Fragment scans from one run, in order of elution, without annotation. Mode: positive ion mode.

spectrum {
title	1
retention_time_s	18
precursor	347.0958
Mass	rel_int
347.095	100
345.066	3
335.884	2
317.079	3
288.074	2
285.100	3
280.033	4
279.036	2
275.979	2
275.002	3
271.049	2
259.014	2
257.022	3
256.004	3
253.084	2
253.005	4
233.993	2
231.083	8
230.943	3
229.119	3
226.963	2
215.036	2
211.048	2
203.049	9
200.051	3
184.061	4
182.027	2
180.025	2
167.039	4
165.090	2
157.006	2
155.069	3
146.079	3
136.085	2
136.059	9
129.111	2
}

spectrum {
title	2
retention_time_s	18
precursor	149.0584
Mass	rel_int
149.058	100
144.028	6
136.027	10
133.027	5
132.992	8
130.997	6
130.093	7
130.047	24
128.992	6
112.024	9
105.030	11
102.052	31
88.033	5
84.038	12
}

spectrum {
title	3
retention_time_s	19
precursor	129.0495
Mass	rel_int
129.050	100
119.015	9
112.088	2
111.075	2
110.005	2
105.016	3
101.014	3
100.985	3
84.079	2
84.040	50
}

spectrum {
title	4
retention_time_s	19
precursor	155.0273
Mass	rel_int
155.029	15
146.998	10
141.032	5
137.113	4
137.027	9
137.007	3
132.000	5
128.984	11
128.019	100
124.028	4
121.009	4
120.019	4
119.015	21
118.995	4
118.978	4
102.015	4
101.013	13
92.008	9
83.002	3
}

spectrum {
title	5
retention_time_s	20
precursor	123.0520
Mass	rel_int
123.052	100
121.032	10
113.960	4
102.051	9
}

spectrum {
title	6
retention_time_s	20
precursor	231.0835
Mass	rel_int
231.084	100
229.164	2
225.973	3
215.059	2
211.914	2
210.042	3
208.983	3
207.959	3
203.046	2
201.978	2
201.019	3
196.073	2
190.966	2
188.975	2
185.972	2
184.105	2
171.075	3
162.969	2
158.994	3
158.964	2
148.985	2
146.956	3
143.948	2
142.078	2
142.037	3
137.055	3
136.953	2
131.970	2
130.975	2
129.945	3
125.021	2
116.959	2
111.040	2
102.940	2
100.038	2
74.948	2
}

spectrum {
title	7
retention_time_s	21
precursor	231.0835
Mass	rel_int
231.083	100
229.153	9
226.033	2
219.977	2
209.016	3
207.966	2
206.991	2
205.104	3
205.001	2
203.034	2
202.986	3
195.081	4
191.033	2
188.982	2
188.046	3
185.083	2
183.020	2
179.070	4
179.021	3
177.986	3
172.957	2
170.076	2
168.062	2
168.029	2
158.975	2
156.067	2
144.958	3
134.970	2
130.048	2
125.088	3
118.938	3
113.963	3
108.957	2
105.032	2
104.104	2
85.061	2
}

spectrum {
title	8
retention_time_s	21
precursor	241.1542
Mass	rel_int
241.154	100
230.053	3
224.092	4
206.999	4
203.006	5
202.920	4
200.058	3
197.091	3
196.095	21
196.074	3
195.057	3
194.076	3
194.052	3
178.083	5
177.972	3
159.968	3
159.008	5
158.035	4
157.045	5
153.011	3
152.068	6
150.053	3
146.058	3
129.051	4
128.111	4
113.962	3
98.972	3
85.024	3
}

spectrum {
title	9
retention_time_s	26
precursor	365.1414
Mass	rel_int
347.086	32
335.993	32
328.185	41
294.968	25
275.042	28
262.031	25
261.032	35
241.017	32
233.085	32
231.025	24
226.111	31
217.032	35
203.054	100
185.004	34
158.994	35
149.017	81
138.970	37
130.044	37
117.051	43
}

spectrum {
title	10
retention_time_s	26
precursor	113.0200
Mass	rel_int
113.021	100
100.931	8
97.999	11
89.971	5
88.952	7
}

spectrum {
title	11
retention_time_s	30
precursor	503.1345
Mass	rel_int
503.137	100
471.865	5
441.012	8
419.104	10
410.921	7
408.906	7
397.036	8
372.113	6
370.038	7
369.016	5
366.113	7
364.001	8
363.022	8
342.082	6
341.100	21
340.073	14
337.094	11
333.008	5
327.058	6
309.063	7
307.097	6
305.089	5
301.003	5
256.037	9
231.933	6
216.037	7
213.068	5
208.988	7
204.995	5
203.051	7
197.017	8
190.049	5
178.023	8
163.058	5
85.024	11
}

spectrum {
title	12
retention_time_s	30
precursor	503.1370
Mass	rel_int
503.138	100
425.027	3
419.801	4
412.445	4
409.005	3
403.995	4
388.192	4
383.093	3
375.064	4
374.992	5
370.036	4
363.034	3
355.985	3
346.038	5
345.095	3
342.087	7
341.084	21
340.086	4
313.265	4
310.065	3
298.952	3
293.057	4
289.045	4
286.979	3
282.929	3
247.043	6
238.042	3
231.020	4
203.014	4
190.083	3
184.039	3
165.058	3
163.017	4
155.002	4
150.981	3
125.021	3
}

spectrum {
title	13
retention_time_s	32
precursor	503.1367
Mass	rel_int
503.139	100
447.087	4
431.208	6
408.213	4
392.161	5
389.108	5
387.081	7
379.147	4
375.045	4
373.075	4
362.011	7
355.993	5
355.070	4
349.076	4
345.107	5
342.081	5
341.082	18
340.010	6
331.085	4
327.065	4
309.063	4
299.016	4
289.964	5
289.060	17
282.011	4
280.968	4
277.922	5
277.058	5
271.053	6
267.169	4
263.125	5
259.081	4
256.107	4
254.009	4
240.970	4
178.020	4
}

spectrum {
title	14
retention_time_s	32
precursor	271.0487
Mass	rel_int
271.049	30
269.280	9
269.244	6
247.995	7
243.968	9
234.966	8
232.009	8
230.984	7
230.013	10
229.988	9
227.020	10
214.024	6
212.099	8
210.120	7
209.034	24
204.974	13
201.001	6
200.964	8
197.078	8
194.022	12
191.022	100
173.011	76
170.048	12
159.006	9
157.088	6
155.031	14
155.000	54
153.092	7
153.047	10
150.061	8
139.034	25
133.097	6
100.107	9
97.023	10
94.977	9
85.061	8
}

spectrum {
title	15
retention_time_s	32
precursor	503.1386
Mass	rel_int
503.138	100
430.228	3
405.017	2
403.065	2
402.019	2
381.994	2
371.038	4
365.974	2
365.112	5
361.002	2
357.078	2
343.076	3
341.119	4
341.085	27
328.155	2
320.991	3
289.061	2
287.083	2
284.050	3
276.985	3
273.062	4
272.055	3
271.047	8
259.097	2
259.009	2
257.093	2
248.055	2
247.108	3
234.988	2
222.060	2
219.053	2
200.090	2
180.076	2
177.990	3
163.058	3
159.050	2
}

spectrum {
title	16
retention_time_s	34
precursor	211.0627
Mass	rel_int
211.060	19
209.099	6
200.044	10
200.008	6
199.992	5
194.026	9
193.084	10
192.987	7
190.022	13
189.045	8
188.985	6
187.005	6
180.034	7
178.042	5
169.000	8
168.025	5
167.068	5
166.047	6
164.963	8
151.035	9
150.935	6
150.046	11
149.090	7
149.059	100
133.083	7
126.095	5
126.051	17
123.042	7
121.063	10
112.955	9
105.030	17
104.960	6
95.045	6
94.028	8
87.038	7
}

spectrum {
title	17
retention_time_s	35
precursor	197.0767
Mass	rel_int
197.077	100
180.054	7
174.034	7
172.983	7
171.070	6
160.015	7
156.962	6
153.088	6
151.038	18
148.054	10
139.053	8
137.127	8
109.065	6
98.982	6
84.959	11
82.036	5
}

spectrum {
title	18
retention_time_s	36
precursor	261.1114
Mass	rel_int
261.110	100
236.946	5
233.991	6
232.993	5
227.160	5
226.024	5
225.040	6
221.971	4
215.113	5
213.991	6
212.998	5
208.103	5
203.090	8
198.094	6
194.015	8
189.088	7
179.069	7
178.974	6
176.098	6
152.039	7
145.090	5
141.088	7
124.988	6
}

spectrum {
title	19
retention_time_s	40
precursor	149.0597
Mass	rel_int
149.057	100
134.024	7
132.001	5
131.005	10
128.148	8
127.024	7
125.957	7
121.025	8
116.974	8
105.028	17
99.001	6
}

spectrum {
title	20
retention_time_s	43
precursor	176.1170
Mass	rel_int
176.116	100
172.938	4
166.979	6
157.004	8
155.015	12
140.071	9
139.072	7
134.971	7
131.971	7
129.087	12
129.060	6
120.949	5
115.065	10
97.057	4
94.057	7
84.954	7
}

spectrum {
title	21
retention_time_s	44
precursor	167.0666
Mass	rel_int
167.066	100
143.997	15
123.073	6
121.061	6
120.078	8
118.999	4
102.962	6
84.960	8
84.949	6
}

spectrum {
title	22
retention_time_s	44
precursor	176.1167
Mass	rel_int
176.117	100
157.994	5
157.104	4
155.004	4
153.029	6
152.188	11
144.983	8
128.950	4
115.073	5
114.077	8
109.092	4
99.038	4
95.055	9
94.060	6
90.944	5
85.027	5
}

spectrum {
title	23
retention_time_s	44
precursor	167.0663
Mass	rel_int
167.067	100
162.003	5
143.991	12
142.965	4
125.984	4
125.962	6
124.042	6
120.078	5
105.027	7
102.969	6
84.954	21
}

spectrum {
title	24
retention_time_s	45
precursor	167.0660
Mass	rel_int
167.067	100
162.006	3
148.033	3
143.990	6
137.984	4
136.935	2
130.989	2
125.985	3
120.079	2
102.961	2
97.027	3
84.953	11
}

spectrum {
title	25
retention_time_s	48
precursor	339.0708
Mass	rel_int
337.105	100
308.906	4
291.127	4
286.084	5
197.075	5
}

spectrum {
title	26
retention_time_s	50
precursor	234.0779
Mass	rel_int
234.081	100
223.077	39
215.083	31
215.001	33
214.926	31
213.042	43
210.956	50
205.017	43
189.042	35
175.087	81
171.968	48
170.112	50
162.961	30
158.941	33
155.068	39
149.944	31
115.075	31
}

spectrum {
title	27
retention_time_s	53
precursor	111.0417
Mass	rel_int
111.040	100
107.005	7
98.006	4
96.006	16
86.998	6
}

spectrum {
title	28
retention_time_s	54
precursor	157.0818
Mass	rel_int
157.082	100
152.990	5
142.990	6
141.053	16
128.950	4
126.953	5
124.995	5
116.972	6
106.989	12
100.035	5
99.076	6
98.979	6
82.057	5
}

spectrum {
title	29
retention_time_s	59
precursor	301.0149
Mass	rel_int
239.091	5
223.055	11
222.061	17
221.059	100
204.033	8
187.094	4
187.021	5
186.092	4
185.080	4
157.080	5
}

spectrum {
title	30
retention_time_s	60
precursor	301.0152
Mass	rel_int
301.014	21
283.018	3
249.080	3
223.054	19
222.061	8
221.058	100
204.025	6
197.007	5
186.089	16
185.080	7
157.082	23
}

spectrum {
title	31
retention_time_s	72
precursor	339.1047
Mass	rel_int
337.106	100
270.996	3
253.030	3
209.075	7
207.064	5
}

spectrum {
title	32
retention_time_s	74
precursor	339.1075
Mass	rel_int
337.193	3
337.103	100
316.990	3
234.980	4
197.081	4
}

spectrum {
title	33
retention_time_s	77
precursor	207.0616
Mass	rel_int
207.060	100
198.002	5
192.072	4
189.885	4
179.995	4
178.046	5
174.993	5
162.095	6
159.025	6
152.980	6
127.040	7
110.971	5
105.028	5
}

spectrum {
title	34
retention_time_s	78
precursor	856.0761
Mass	rel_int
853.213	9
853.174	6
834.994	6
792.708	6
759.031	4
751.864	7
711.557	5
708.369	4
706.435	5
703.379	6
645.990	5
645.010	22
644.013	58
623.036	6
622.016	6
617.347	7
614.946	6
612.886	5
583.940	7
576.776	5
544.480	6
531.558	5
521.862	7
468.934	4
392.867	6
255.121	6
238.112	5
237.066	5
236.064	23
235.058	100
235.020	8
234.085	7
233.079	30
233.016	6
197.075	4
155.103	5
}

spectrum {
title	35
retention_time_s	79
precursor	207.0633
Mass	rel_int
207.061	100
201.085	4
195.033	9
179.056	6
178.980	6
160.988	6
143.993	7
142.961	7
140.074	7
123.078	6
115.056	11
105.033	6
}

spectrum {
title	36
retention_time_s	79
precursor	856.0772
Mass	rel_int
844.803	4
778.902	3
760.215	7
720.871	4
701.855	5
671.943	6
645.010	5
644.015	68
635.767	3
622.046	3
612.000	3
611.771	4
598.787	3
570.993	4
554.829	4
552.812	3
539.091	4
537.932	5
532.903	3
528.917	4
343.079	3
244.063	5
241.051	4
239.076	4
237.069	5
236.062	11
235.060	100
234.074	7
233.076	20
}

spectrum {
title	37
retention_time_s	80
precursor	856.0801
Mass	rel_int
834.009	4
819.132	6
808.730	4
801.801	5
784.733	5
757.775	6
687.034	4
670.842	8
658.705	5
655.896	5
645.035	20
644.869	4
644.009	76
643.911	6
634.342	4
622.014	6
585.083	4
534.929	5
521.871	7
520.927	5
513.516	5
509.929	5
493.969	5
441.900	4
361.710	4
276.091	4
265.005	4
239.122	4
237.067	4
236.059	25
235.102	5
235.059	100
235.022	5
233.076	41
175.028	5
153.043	5
}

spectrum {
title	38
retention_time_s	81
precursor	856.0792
Mass	rel_int
811.760	5
762.082	5
747.201	5
743.537	4
725.072	4
715.903	5
705.803	3
689.472	4
681.733	4
674.934	6
671.927	4
655.986	5
645.994	5
645.025	13
644.108	6
644.013	63
622.042	3
616.336	5
612.879	5
599.765	3
563.997	4
517.964	5
510.168	6
463.087	4
440.851	4
436.516	5
397.668	5
394.071	7
239.084	3
236.061	12
235.057	100
235.013	5
234.078	15
233.078	39
213.116	6
183.073	8
}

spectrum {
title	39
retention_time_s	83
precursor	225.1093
Mass	rel_int
225.111	100
216.939	11
208.105	5
200.971	8
189.052	6
185.101	7
181.087	5
154.959	7
154.938	6
152.000	5
148.982	5
}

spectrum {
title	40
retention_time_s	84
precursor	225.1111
Mass	rel_int
225.110	100
217.059	9
209.123	5
186.958	13
185.924	6
184.967	7
159.971	6
154.997	7
141.955	11
139.115	9
129.071	8
107.045	7
105.024	8
}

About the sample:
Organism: Homo sapiens
MS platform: maXis
Material: skin
Clinical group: healthy
Data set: DrugMetabolism
Tags: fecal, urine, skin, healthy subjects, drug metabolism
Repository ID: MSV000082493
